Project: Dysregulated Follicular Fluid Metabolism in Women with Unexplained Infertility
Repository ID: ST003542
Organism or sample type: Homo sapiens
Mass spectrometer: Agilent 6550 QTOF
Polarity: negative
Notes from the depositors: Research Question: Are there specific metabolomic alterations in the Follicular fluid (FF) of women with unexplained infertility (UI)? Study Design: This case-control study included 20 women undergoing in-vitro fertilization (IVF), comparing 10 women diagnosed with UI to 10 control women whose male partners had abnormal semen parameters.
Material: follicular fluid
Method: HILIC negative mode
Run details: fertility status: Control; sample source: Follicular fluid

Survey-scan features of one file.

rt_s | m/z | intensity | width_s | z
30 | 666.9968 | 8.0e2 | 19 | -
30 | 499.3534 | 7.2e2 | 13 | -
30 | 128.0302 | 6.1e2 | 14 | -
35 | 678.9937 | 8.7e2 | 24 | -
35 | 268.9814 | 8.0e2 | 21 | -
35 | 115.9170 | 7.9e2 | 41 | -
35 | 527.0000 | 7.1e2 | 12 | -
36 | 528.9979 | 9.1e2 | 52 | -
36 | 304.0557 | 7.1e2 | 26 | -
36 | 444.9986 | 6.3e2 | 11 | -
36 | 422.9906 | 5.9e2 | 16 | -
37 | 181.0097 | 1.0e3 | 28 | -
37 | 881.0073 | 9.0e2 | 15 | -
37 | 801.0038 | 8.7e2 | 21 | -
37 | 659.0018 | 7.9e2 | 34 | -
37 | 589.0018 | 7.8e2 | 44 | -
37 | 370.9901 | 7.5e2 | 12 | -
37 | 994.0232 | 7.0e2 | 13 | -
37 | 388.9806 | 6.8e2 | 38 | -
37 | 960.0241 | 6.6e2 | 25 | -
37 | 790.0110 | 6.0e2 | 22 | -
38 | 863.0201 | 9.7e2 | 27 | -
38 | 128.9956 | 9.1e2 | 28 | -
38 | 431.1625 | 8.6e2 | 20 | -
38 | 309.1116 | 7.7e2 | 36 | -
38 | 398.1525 | 7.6e2 | 35 | -
38 | 135.8912 | 7.0e2 | 25 | -
38 | 383.3449 | 6.2e2 | 18 | -
38 | 794.0134 | 5.9e2 | 21 | -
39 | 216.9855 | 7.5e2 | 26 | -
39 | 433.1640 | 6.7e2 | 15 | -
42 | 775.0045 | 9.2e2 | 45 | -
42 | 220.0576 | 8.7e2 | 22 | -
42 | 949.0175 | 8.4e2 | 22 | -
42 | 126.0264 | 7.5e2 | 19 | -
42 | 580.9966 | 6.9e2 | 33 | -
42 | 130.9914 | 6.9e2 | 17 | -
42 | 496.9943 | 6.9e2 | 45 | -
42 | 593.0055 | 6.7e2 | 12 | -
42 | 872.0274 | 6.6e2 | 19 | -
42 | 826.0125 | 6.2e2 | 23 | -
42 | 398.2238 | 6.1e2 | 18 | -
46 | 915.0237 | 1.1e3 | 16 | -
46 | 993.0202 | 9.4e2 | 42 | -
46 | 266.9826 | 8.5e2 | 34 | -
46 | 617.0067 | 7.8e2 | 44 | -
46 | 791.0176 | 6.9e2 | 13 | -
46 | 537.0057 | 6.7e2 | 16 | -
46 | 922.0262 | 6.4e2 | 24 | -
48 | 631.0047 | 8.6e2 | 45 | -
48 | 275.1627 | 7.0e2 | 26 | -
48 | 504.9968 | 6.7e2 | 25 | -
49 | 649.0024 | 8.3e2 | 26 | -
49 | 354.1987 | 8.3e2 | 41 | -
49 | 560.9989 | 8.1e2 | 17 | -
49 | 601.0040 | 7.9e2 | 41 | -
49 | 348.8625 | 7.8e2 | 12 | -
49 | 146.0213 | 7.5e2 | 24 | -
49 | 309.0455 | 7.4e2 | 28 | -
50 | 124.9877 | 8.5e2 | 6 | -
50 | 464.9909 | 8.2e2 | 15 | -
50 | 383.1738 | 7.4e2 | 22 | -
50 | 945.0140 | 6.2e2 | 13 | -
50 | 384.1360 | 6.0e2 | 13 | -
51 | 516.9983 | 6.4e2 | 19 | -
51 | 768.0134 | 5.8e2 | 16 | -
55 | 665.0014 | 8.6e2 | 24 | -
55 | 208.8397 | 6.9e2 | 20 | -
57 | 797.0063 | 1.0e3 | 31 | -
57 | 761.0137 | 9.0e2 | 19 | -
57 | 793.0079 | 8.9e2 | 50 | -
57 | 741.0112 | 8.6e2 | 31 | -
57 | 656.9987 | 7.6e2 | 36 | -
57 | 645.0081 | 7.5e2 | 24 | -
57 | 508.9951 | 7.4e2 | 19 | -
61 | 663.0051 | 1.0e3 | 38 | -
61 | 643.0040 | 9.3e2 | 45 | -
61 | 534.9136 | 8.5e2 | 37 | -
61 | 669.0045 | 8.5e2 | 15 | -
61 | 578.9969 | 8.3e2 | 31 | -
65 | 751.0090 | 1.2e3 | 81 | -
70 | 693.0061 | 1.1e3 | 78 | -
70 | 973.0238 | 1.0e3 | 84 | -
70 | 703.0051 | 1.0e3 | 17 | -
70 | 651.0050 | 9.2e2 | 88 | -
70 | 785.0146 | 9.1e2 | 49 | -
70 | 370.9883 | 8.0e2 | 27 | -
72 | 923.6805 | 1.3e3 | 19 | -
72 | 951.0189 | 1.0e3 | 88 | -
76 | 756.5417 | 1.6e3 | 85 | -
76 | 366.9331 | 1.1e3 | 38 | -
76 | 769.0008 | 1.1e3 | 40 | -
76 | 951.0310 | 1.1e3 | 45 | -
76 | 781.0079 | 1.0e3 | 84 | -
76 | 969.0252 | 1.0e3 | 81 | -
79 | 888.6413 | 1.2e3 | 20 | -
79 | 967.0261 | 1.2e3 | 91 | -
79 | 755.5405 | 1.1e3 | 36 | -
79 | 993.0350 | 1.0e3 | 14 | -
79 | 687.0148 | 9.7e2 | 25 | -
